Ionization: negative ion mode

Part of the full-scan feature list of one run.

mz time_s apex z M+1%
505.703 401 1.1e1 - -
126.902 401 8.1e0 - -
301.771 402 2.8e1 - -
219.825 402 2.3e1 - -
448.676 402 2.1e1 - -
592.602 402 1.2e1 - -
603.316 403 1.9e1 - -
216.818 403 1.8e1 - -
535.678 403 1.6e1 - -
407.707 403 1.0e1 - -
360.716 404 2.8e1 - -
603.326 404 2.1e1 - -
488.768 404 1.7e1 - -
174.859 405 2.3e1 - -
342.845 405 2.1e1 - -
296.780 405 1.7e1 - -
146.933 405 1.6e1 - -
242.872 405 1.3e1 - -
558.627 405 1.2e1 - -
145.895 406 2.4e1 - -
344.848 406 2.2e1 - -
258.814 406 1.7e1 - -
445.669 406 1.5e1 - -
237.866 408 1.6e1 - -
238.864 409 2.4e1 - -
216.824 409 2.3e1 - -
174.856 409 1.7e1 - -
425.786 409 8.1e0 - -
148.897 410 3.0e1 - -
117.923 410 1.0e1 - -
142.889 412 2.9e1 - -
390.796 412 1.9e1 - -
297.794 412 1.3e1 - -
486.681 412 1.2e1 - -
401.795 413 1.9e1 - -
102.934 414 2.5e1 - -
797.089 414 8.0e0 - -
303.779 415 3.4e1 - -
143.894 415 3.3e1 - -
298.783 415 2.8e1 - -
256.818 415 2.0e1 - -
136.886 415 1.4e1 - -
412.734 415 1.3e1 - -
140.898 416 2.5e1 - -
322.745 416 2.1e1 - -
222.821 416 1.5e1 - -
402.786 416 1.3e1 - -
365.713 417 2.2e1 - -
344.842 418 2.3e1 - -
262.805 418 1.8e1 - -
296.785 418 1.6e1 - -
220.826 419 3.2e1 - -
242.855 420 1.8e1 - -
104.926 420 1.1e1 - -
442.720 420 1.1e1 - -
163.882 421 1.6e1 - -
607.580 421 7.1e0 - -
440.676 422 2.3e1 - -
259.822 422 1.9e1 - -
603.643 422 1.1e1 - -
499.249 423 2.8e1 - -
320.744 423 2.3e1 - -
260.812 423 1.8e1 - -
184.885 423 1.6e1 - -
377.705 423 1.3e1 - -
202.885 423 1.2e1 - -
642.609 423 1.2e1 - -
362.704 424 2.5e1 - -
448.660 424 2.3e1 - -
540.712 424 1.3e1 - -
401.719 424 1.3e1 - -
420.780 424 1.3e1 - -
174.855 424 1.2e1 - -
234.868 424 1.0e1 - -
248.933 425 3.1e1 - -
298.785 425 2.7e1 - -
342.836 425 2.5e1 - -
401.785 425 2.3e1 - -
104.929 425 1.2e1 - -
250.935 427 2.6e1 - -
494.732 427 2.6e1 - -
531.689 427 2.2e1 - -
418.778 427 2.0e1 - -
482.701 427 1.5e1 - -
218.822 428 2.6e1 - -
190.883 428 2.6e1 - -
446.688 428 2.2e1 - -
363.709 428 1.9e1 - -
189.880 428 1.3e1 - -
238.860 429 2.0e1 - -
319.748 429 1.9e1 - -
163.889 429 1.8e1 - -
248.936 430 2.6e1 - -
322.737 430 2.0e1 - -
673.569 430 1.2e1 - -
247.930 430 1.2e1 - -
270.861 431 2.5e1 - -
496.710 431 2.2e1 - -
137.005 431 1.9e1 - -
430.794 431 1.2e1 - -
310.769 432 3.2e1 - -
360.717 432 2.3e1 - -
364.703 432 2.0e1 - -
532.700 432 1.8e1 - -
217.821 432 1.7e1 - -
361.709 432 1.6e1 - -
247.812 432 1.5e1 - -
414.736 432 1.3e1 - -
438.666 432 1.1e1 - -
637.567 432 9.1e0 - -
238.866 433 2.6e1 - -
206.863 433 1.0e1 - -
174.860 434 2.0e1 - -
638.575 434 1.8e1 - -
220.826 435 2.6e1 - -
366.723 435 2.1e1 - -
258.820 435 1.8e1 - -
507.611 435 1.8e1 - -
100.930 435 1.6e1 - -
293.747 435 8.2e0 - -
582.551 435 7.4e0 - -
300.778 436 3.3e1 - -
340.848 436 2.8e1 - -
142.893 436 2.4e1 - -
318.753 436 1.6e1 - -
301.776 437 2.6e1 - -
533.696 437 1.5e1 - -
403.693 437 1.2e1 - -
299.785 438 2.5e1 - -
342.843 439 2.2e1 - -
429.780 439 2.0e1 - -
416.755 439 1.7e1 - -
789.358 439 1.4e1 - -
206.870 439 1.4e1 - -
102.928 440 1.8e1 - -
202.884 440 1.4e1 - -
566.697 440 1.1e1 - -
377.696 441 1.4e1 - -
450.661 441 1.3e1 - -
117.926 441 9.1e0 - -
238.861 442 1.7e1 - -
480.704 442 1.5e1 - -
174.856 443 2.0e1 - -
320.751 443 2.0e1 - -
429.788 444 3.0e1 - -
363.709 444 2.6e1 - -
240.857 444 2.3e1 - -
444.683 444 2.1e1 - -
217.824 444 1.9e1 - -
187.886 444 1.7e1 - -
316.856 444 1.5e1 - -
549.583 444 9.1e0 - -
248.931 445 2.4e1 - -
362.702 445 2.0e1 - -
243.806 445 1.2e1 - -
358.744 445 1.1e1 - -
340.853 446 2.7e1 - -
301.783 446 2.5e1 - -
166.887 446 1.9e1 - -
100.928 446 1.5e1 - -
240.861 447 3.1e1 - -
564.693 447 2.3e1 - -
619.242 447 2.3e1 - -
309.777 448 1.8e1 - -
318.743 448 1.7e1 - -
247.810 448 1.1e1 - -
184.881 449 1.9e1 - -
557.624 449 1.3e1 - -
142.890 450 2.6e1 - -
527.704 450 1.7e1 - -
324.749 452 1.6e1 - -
104.928 452 1.1e1 - -
321.748 453 1.7e1 - -
186.882 453 1.2e1 - -
415.736 453 1.0e1 - -
148.898 454 2.6e1 - -
214.820 454 2.0e1 - -
365.708 454 1.8e1 - -
357.706 454 1.3e1 - -
190.886 455 2.9e1 - -
689.326 455 2.1e1 - -
309.767 455 1.5e1 - -
216.818 455 1.5e1 - -
145.894 456 2.8e1 - -
187.883 456 1.9e1 - -
401.806 456 1.8e1 - -
344.840 457 3.0e1 - -
789.365 457 2.1e1 - -
480.709 457 1.1e1 - -
340.849 458 2.9e1 - -
418.788 458 2.2e1 - -
100.931 458 1.9e1 - -
260.821 458 1.8e1 - -
138.886 458 1.1e1 - -
246.930 459 2.4e1 - -
219.821 459 1.9e1 - -
262.811 460 2.3e1 - -
496.719 460 1.9e1 - -
651.619 460 1.8e1 - -
163.891 460 1.7e1 - -
257.823 460 1.4e1 - -
240.858 461 3.0e1 - -
136.891 462 1.5e1 - -
300.862 462 1.1e1 - -
249.809 462 8.1e0 - -
190.881 463 2.2e1 - -
216.822 463 1.8e1 - -
324.748 464 2.5e1 - -
174.860 464 2.1e1 - -
318.750 464 1.9e1 - -
515.616 464 1.0e1 - -
260.816 465 2.6e1 - -
531.704 465 2.6e1 - -
301.776 467 2.8e1 - -
541.682 467 9.1e0 - -
237.862 468 1.9e1 - -
137.004 468 1.8e1 - -
261.813 468 1.6e1 - -
476.694 468 1.2e1 - -
586.583 468 1.2e1 - -
408.708 468 1.0e1 - -
236.861 469 1.6e1 - -
451.671 469 1.3e1 - -
200.892 469 1.0e1 - -
531.695 470 2.6e1 - -
429.790 470 2.4e1 - -
104.926 470 1.1e1 - -
276.783 470 1.0e1 - -
449.670 471 2.0e1 - -
344.845 472 2.6e1 - -
174.858 472 2.5e1 - -
475.799 472 1.4e1 - -
117.925 472 1.3e1 - -
136.888 472 1.2e1 - -
438.662 472 1.1e1 - -
364.712 473 2.6e1 - -
189.882 473 1.0e1 - -
492.728 474 2.9e1 - -
320.748 474 2.4e1 - -
262.807 474 1.9e1 - -
246.934 474 1.7e1 - -
529.706 474 1.7e1 - -
248.931 476 2.0e1 - -
222.824 476 2.0e1 - -
216.821 476 2.0e1 - -
102.933 478 3.0e1 - -
448.677 478 1.7e1 - -
163.888 478 1.3e1 - -
527.706 479 2.0e1 - -
219.820 479 1.7e1 - -
583.574 479 1.2e1 - -
357.702 479 1.2e1 - -
545.055 479 9.1e0 - -
142.891 481 3.0e1 - -
240.861 481 2.5e1 - -
450.682 481 2.2e1 - -
104.927 481 8.1e0 - -
240.856 482 2.7e1 - -
148.901 482 2.5e1 - -
444.709 482 1.9e1 - -
117.927 482 1.3e1 - -
715.569 482 1.1e1 - -
190.881 483 3.0e1 - -
340.850 483 2.9e1 - -
259.820 483 2.5e1 - -
342.840 483 2.2e1 - -
457.779 483 1.9e1 - -
237.863 483 1.4e1 - -
322.739 484 2.2e1 - -
187.882 484 1.8e1 - -
316.862 484 1.6e1 - -
496.711 484 1.6e1 - -
184.889 484 1.5e1 - -
344.848 485 3.0e1 - -
217.825 485 1.9e1 - -
250.936 486 2.0e1 - -
184.882 486 1.9e1 - -
102.932 486 1.9e1 - -
246.929 486 1.9e1 - -
402.708 486 1.8e1 - -
137.005 486 1.8e1 - -
163.881 486 1.5e1 - -
271.857 487 1.2e1 - -
429.795 488 2.8e1 - -
362.717 488 2.3e1 - -
176.848 488 2.2e1 - -
482.685 488 2.0e1 - -
674.578 489 1.1e1 - -
103.915 489 8.4e0 - -
134.891 490 1.1e1 - -
220.823 491 3.0e1 - -
533.695 491 1.6e1 - -
259.812 492 1.7e1 - -
100.928 493 1.8e1 - -
178.843 493 1.7e1 - -
366.708 493 1.6e1 - -
646.636 493 8.1e0 - -
401.799 494 2.5e1 - -
529.693 494 2.2e1 - -
102.948 494 1.7e1 - -
299.776 495 2.4e1 - -
216.818 495 1.6e1 - -
628.648 495 1.1e1 - -
245.812 496 1.5e1 - -
243.812 496 1.4e1 - -
320.738 497 2.2e1 - -
187.883 497 1.8e1 - -
319.757 497 1.5e1 - -
553.622 497 8.1e0 - -
240.864 498 2.8e1 - -
261.812 498 1.8e1 - -
250.936 499 1.9e1 - -
104.928 499 1.3e1 - -
634.577 499 9.1e0 - -
300.774 500 2.9e1 - -
322.748 500 2.5e1 - -
366.718 500 2.3e1 - -
102.929 500 1.5e1 - -
562.700 500 1.4e1 - -
603.619 500 1.2e1 - -
314.751 501 1.5e1 - -
496.718 502 2.2e1 - -
219.820 503 1.5e1 - -
418.786 504 2.1e1 - -
533.709 504 1.3e1 - -
420.789 504 1.1e1 - -
192.883 504 1.0e1 - -
429.793 505 3.0e1 - -
503.727 505 1.5e1 - -
314.762 506 1.9e1 - -
246.926 506 1.9e1 - -
178.847 506 1.8e1 - -
190.880 506 1.7e1 - -
318.749 507 2.3e1 - -
260.814 507 2.3e1 - -
137.001 507 1.5e1 - -
324.746 507 1.2e1 - -
348.841 507 1.1e1 - -
360.718 509 2.2e1 - -
256.822 509 1.7e1 - -
490.763 509 1.4e1 - -
118.922 509 9.1e0 - -
190.884 510 2.9e1 - -
188.883 510 1.9e1 - -
484.687 510 1.7e1 - -
445.681 510 1.5e1 - -
192.886 510 1.4e1 - -
320.759 511 2.5e1 - -
100.933 511 2.3e1 - -
240.861 512 2.9e1 - -
104.928 512 1.3e1 - -
222.820 513 2.0e1 - -
496.711 513 1.9e1 - -
340.094 514 1.7e1 - -
117.922 514 1.4e1 - -
340.850 515 2.6e1 - -
100.931 515 2.2e1 - -
176.851 515 2.1e1 - -
401.788 515 1.9e1 - -
322.741 515 1.8e1 - -
136.888 515 1.6e1 - -
340.088 515 1.6e1 - -
163.889 515 1.4e1 - -
102.928 516 2.1e1 - -
642.590 516 1.7e1 - -
245.805 516 1.4e1 - -
177.858 517 1.0e1 - -
294.794 517 9.1e0 - -
303.772 519 3.2e1 - -
344.853 519 2.8e1 - -
220.824 519 2.7e1 - -
318.749 519 2.0e1 - -
591.582 519 1.1e1 - -
628.627 520 1.5e1 - -
184.882 521 1.9e1 - -
264.810 521 1.5e1 - -
186.930 521 8.1e0 - -
508.593 521 7.1e0 - -
262.809 524 2.4e1 - -
404.705 524 1.2e1 - -
206.870 524 1.2e1 - -
101.966 524 6.1e0 - -
142.891 525 3.3e1 - -
148.896 526 2.3e1 - -
216.816 526 1.8e1 - -
236.857 526 1.4e1 - -
174.859 528 2.8e1 - -
342.847 528 2.6e1 - -
247.811 528 1.3e1 - -
101.966 528 6.1e0 - -
300.782 529 3.1e1 - -
320.746 529 2.8e1 - -
310.776 529 2.7e1 - -
259.816 529 1.9e1 - -
296.791 529 1.7e1 - -
361.711 529 1.4e1 - -
184.888 530 1.7e1 - -
535.682 530 1.1e1 - -
206.866 530 1.0e1 - -
437.663 530 1.0e1 - -
